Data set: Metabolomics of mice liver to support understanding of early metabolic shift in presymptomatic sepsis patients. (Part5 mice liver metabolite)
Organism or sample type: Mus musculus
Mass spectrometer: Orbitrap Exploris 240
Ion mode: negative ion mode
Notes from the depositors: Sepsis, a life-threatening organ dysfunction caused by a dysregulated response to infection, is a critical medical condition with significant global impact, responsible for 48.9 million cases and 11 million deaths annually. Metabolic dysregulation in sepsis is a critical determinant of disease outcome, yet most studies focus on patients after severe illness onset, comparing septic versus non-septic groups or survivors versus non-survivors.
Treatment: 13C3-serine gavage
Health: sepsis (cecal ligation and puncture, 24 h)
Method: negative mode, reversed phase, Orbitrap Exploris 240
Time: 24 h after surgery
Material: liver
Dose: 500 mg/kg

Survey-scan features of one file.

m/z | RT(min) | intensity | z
174.956 | 1.00 | 4.7e6 | 1
272.959 | 1.00 | 3.5e6 | 1
130.984 | 1.00 | 3.0e6 | 1
288.937 | 1.00 | 9.5e5 | 1
146.961 | 1.00 | 9.4e5 | -
312.903 | 1.00 | 6.4e5 | 1
304.908 | 1.00 | 5.7e5 | 1
304.871 | 1.00 | 5.6e5 | 1
131.984 | 1.00 | 4.0e5 | -
302.874 | 1.02 | 5.1e5 | 1
207.931 | 1.03 | 1.1e6 | -
68.996 | 1.05 | 8.9e5 | -
112.986 | 1.07 | 1.5e7 | 1
164.957 | 1.07 | 3.6e6 | -
128.960 | 1.07 | 2.9e6 | -
78.959 | 1.07 | 2.5e6 | -
248.960 | 1.07 | 2.3e6 | -
213.086 | 1.07 | 2.1e6 | -
264.934 | 1.07 | 2.0e6 | -
180.973 | 1.07 | 1.5e6 | -
254.926 | 1.07 | 1.4e6 | -
338.888 | 1.07 | 1.0e6 | -
332.922 | 1.07 | 1.0e6 | -
145.098 | 1.07 | 8.3e5 | -
316.948 | 1.07 | 7.2e5 | -
232.944 | 1.07 | 4.4e5 | -
96.970 | 1.08 | 1.3e7 | -
155.874 | 1.08 | 1.2e6 | -
157.872 | 1.08 | 8.3e5 | -
216.928 | 1.08 | 4.9e5 | -
102.957 | 1.10 | 8.2e5 | -
197.808 | 1.11 | 5.2e7 | -
195.811 | 1.11 | 4.3e7 | -
199.805 | 1.11 | 2.6e7 | -
160.842 | 1.11 | 1.5e7 | 1
164.836 | 1.11 | 5.2e6 | 1
201.802 | 1.11 | 5.0e6 | -
193.816 | 1.11 | 2.5e6 | -
132.868 | 1.11 | 2.3e6 | -
134.865 | 1.11 | 1.9e6 | -
158.847 | 1.11 | 9.6e5 | -
136.863 | 1.11 | 6.8e5 | -
181.966 | 1.11 | 5.0e5 | -
104.035 | 1.12 | 1.9e6 | 1
202.079 | 1.12 | 1.3e6 | 1
271.004 | 1.12 | 1.1e6 | -
207.837 | 1.12 | 1.0e6 | -
205.840 | 1.12 | 8.9e5 | -
286.978 | 1.12 | 5.6e5 | -
163.847 | 1.12 | 4.2e5 | -
124.007 | 1.13 | 3.3e7 | 1
132.030 | 1.13 | 4.4e6 | 1
249.022 | 1.13 | 2.4e6 | -
154.062 | 1.13 | 1.9e6 | 1
273.824 | 1.13 | 7.1e5 | -
235.850 | 1.13 | 6.5e5 | -
131.046 | 1.13 | 4.1e5 | -
110.985 | 1.14 | 3.2e6 | -
78.959 | 1.14 | 3.0e6 | -
191.020 | 1.14 | 1.6e6 | 1
168.043 | 1.14 | 1.6e6 | 1
228.064 | 1.14 | 1.5e6 | -
193.035 | 1.14 | 8.6e5 | 1
147.030 | 1.14 | 7.6e5 | 1
307.073 | 1.14 | 4.5e5 | -
231.932 | 1.15 | 2.3e7 | -
187.942 | 1.15 | 1.9e7 | -
232.932 | 1.15 | 2.3e6 | 1
188.942 | 1.15 | 1.8e6 | 1
157.931 | 1.15 | 1.2e6 | -
214.049 | 1.15 | 1.1e6 | -
229.937 | 1.15 | 1.1e6 | 1
185.947 | 1.15 | 9.1e5 | -
143.952 | 1.15 | 7.9e5 | -
175.942 | 1.15 | 6.4e5 | -
141.936 | 1.15 | 5.2e5 | -
233.930 | 1.15 | 5.0e5 | -
186.934 | 1.15 | 4.6e5 | -
229.012 | 1.16 | 5.8e5 | -
558.065 | 1.16 | 4.5e5 | 1
189.940 | 1.16 | 4.3e5 | -
195.051 | 1.17 | 2.9e7 | 1
324.094 | 1.17 | 3.2e6 | 1
177.040 | 1.17 | 4.8e5 | -
145.062 | 1.18 | 4.4e6 | 1
89.024 | 1.18 | 5.6e5 | 1
74.025 | 1.18 | 5.3e5 | -
118.051 | 1.19 | 2.4e6 | 1
175.072 | 1.19 | 1.0e6 | 1
155.874 | 1.19 | 4.5e5 | -
165.041 | 1.21 | 1.7e7 | 1
245.043 | 1.21 | 1.1e6 | 1
302.101 | 1.21 | 9.4e5 | 1
219.062 | 1.21 | 8.7e5 | 1
173.104 | 1.21 | 8.0e5 | -
369.085 | 1.21 | 4.6e5 | -
146.046 | 1.22 | 1.3e7 | 1
383.100 | 1.22 | 1.3e6 | 1
352.094 | 1.22 | 1.1e6 | -
128.035 | 1.22 | 9.5e5 | 1
68.996 | 1.22 | 8.1e5 | -
339.074 | 1.22 | 5.7e5 | -
129.019 | 1.22 | 5.3e5 | 1
102.056 | 1.22 | 4.0e5 | -
242.080 | 1.22 | 3.9e5 | 1
353.090 | 1.23 | 4.6e6 | 1
179.056 | 1.23 | 2.2e6 | 1
94.981 | 1.23 | 1.3e6 | -
89.024 | 1.23 | 1.3e6 | 1
367.105 | 1.23 | 1.2e6 | 1
205.083 | 1.23 | 5.0e5 | -
225.062 | 1.23 | 4.1e5 | 1
215.033 | 1.24 | 4.6e6 | 1
126.905 | 1.24 | 1.8e6 | -
224.804 | 1.24 | 7.5e5 | -
232.094 | 1.24 | 6.9e5 | 1
226.801 | 1.24 | 5.2e5 | -
303.921 | 1.25 | 5.2e5 | -
139.985 | 1.25 | 4.1e5 | -
112.986 | 1.26 | 3.5e6 | -
68.996 | 1.26 | 9.8e5 | -
203.068 | 1.27 | 1.4e6 | 1
155.874 | 1.27 | 1.0e6 | -
157.872 | 1.27 | 8.0e5 | -
293.049 | 1.27 | 5.6e5 | -
164.039 | 1.30 | 6.6e5 | -
162.839 | 1.31 | 1.0e6 | 1
160.842 | 1.31 | 9.1e5 | 1
273.911 | 1.31 | 7.2e5 | -
275.908 | 1.31 | 4.6e5 | -
244.142 | 1.31 | 4.5e5 | 1
256.059 | 1.33 | 5.3e6 | 1
334.076 | 1.33 | 2.1e6 | 1
406.112 | 1.33 | 2.1e6 | 1
132.868 | 1.33 | 8.9e5 | -
283.079 | 1.33 | 6.7e5 | 1
220.083 | 1.33 | 4.7e5 | 1
185.022 | 1.34 | 6.7e6 | 1
309.887 | 1.34 | 4.3e5 | -
152.002 | 1.35 | 7.2e5 | 1
157.037 | 1.36 | 1.5e6 | 1
189.088 | 1.38 | 1.4e6 | 1
206.103 | 1.38 | 7.7e5 | 1
146.082 | 1.38 | 5.1e5 | -
261.073 | 1.40 | 4.7e5 | 1
225.897 | 1.42 | 8.1e5 | -
135.902 | 1.42 | 7.1e5 | -
178.978 | 1.42 | 7.0e5 | -
215.869 | 1.42 | 6.0e5 | -
125.873 | 1.42 | 5.6e5 | -
217.866 | 1.42 | 4.0e5 | -
160.062 | 1.45 | 7.6e6 | 1
231.932 | 1.45 | 5.4e6 | -
187.942 | 1.45 | 4.4e6 | -
256.059 | 1.45 | 2.1e6 | 1
219.099 | 1.45 | 9.2e5 | -
159.078 | 1.45 | 8.7e5 | -
232.931 | 1.45 | 5.7e5 | 1
188.941 | 1.45 | 4.4e5 | 1
203.067 | 1.45 | 4.0e5 | -
334.076 | 1.47 | 1.8e6 | 1
142.051 | 1.47 | 7.6e5 | 1
225.897 | 1.51 | 8.3e5 | -
178.978 | 1.51 | 7.1e5 | -
215.869 | 1.51 | 6.7e5 | -
135.902 | 1.51 | 6.7e5 | -
125.873 | 1.51 | 5.7e5 | -
344.947 | 1.51 | 5.0e5 | -
217.866 | 1.51 | 4.4e5 | -
88.040 | 1.53 | 5.7e5 | -
153.982 | 1.53 | 4.9e5 | -
198.936 | 1.53 | 4.4e5 | -
231.932 | 1.55 | 3.6e6 | -
187.942 | 1.55 | 2.9e6 | -
160.062 | 1.55 | 1.8e6 | 1
68.996 | 1.55 | 1.1e6 | -
189.088 | 1.55 | 1.1e6 | -
244.167 | 1.55 | 6.6e5 | -
216.099 | 1.55 | 4.2e5 | 1
89.024 | 1.56 | 4.3e5 | -
166.018 | 1.58 | 7.9e5 | 1
133.014 | 1.59 | 6.8e6 | 1
115.004 | 1.59 | 8.7e5 | 1
275.089 | 1.61 | 5.8e5 | 1
125.873 | 1.64 | 6.5e5 | 1
205.840 | 1.66 | 4.9e5 | -
215.869 | 1.70 | 1.3e6 | -
125.873 | 1.70 | 1.2e6 | -
217.866 | 1.70 | 8.7e5 | -
127.870 | 1.70 | 7.7e5 | -
207.837 | 1.70 | 4.6e5 | -
197.902 | 1.70 | 4.1e5 | -
68.996 | 1.75 | 4.8e5 | -
134.865 | 1.75 | 4.7e5 | -
178.978 | 1.76 | 8.8e5 | 1
132.868 | 1.76 | 6.0e5 | -
225.897 | 1.77 | 1.7e6 | 1
137.899 | 1.77 | 4.5e5 | -
235.926 | 1.78 | 1.8e6 | 1
135.902 | 1.78 | 1.3e6 | -
